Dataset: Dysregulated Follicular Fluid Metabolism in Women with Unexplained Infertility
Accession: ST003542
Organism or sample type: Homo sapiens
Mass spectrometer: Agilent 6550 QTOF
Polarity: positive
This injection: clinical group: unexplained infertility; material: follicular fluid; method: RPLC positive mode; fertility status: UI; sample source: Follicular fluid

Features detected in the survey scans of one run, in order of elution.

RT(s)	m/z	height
376	228.2308	1.3e4
376	504.3340	1.2e4
376	565.2797	9.4e3
376	560.3244	8.9e3
376	271.0768	8.5e3
376	390.2721	8.4e3
376	543.2979	7.8e3
376	209.1520	7.4e3
376	699.4008	6.6e3
376	269.1882	6.1e3
376	443.2818	6.0e3
376	150.1269	5.2e3
376	107.0485	5.0e3
376	465.2633	4.5e3
376	474.2440	4.4e3
376	588.3547	4.2e3
376	444.2945	3.9e3
376	415.1504	3.7e3
376	205.1574	3.4e3
376	203.1416	3.3e3
376	473.2181	3.3e3
376	683.4232	3.1e3
376	144.0993	2.3e3
376	391.2687	2.2e3
376	182.1538	2.0e3
376	181.0990	1.7e3
376	394.2320	1.4e3
379	325.2254	9.8e3
379	287.1986	6.9e3
379	296.2107	5.3e3
379	211.1677	4.4e3
379	355.2203	4.2e3
379	237.1822	4.1e3
379	479.2790	3.3e3
379	458.2961	3.1e3
379	360.2713	2.9e3
379	283.1856	2.8e3
379	251.1763	2.7e3
379	436.2480	2.5e3
379	300.1411	2.4e3
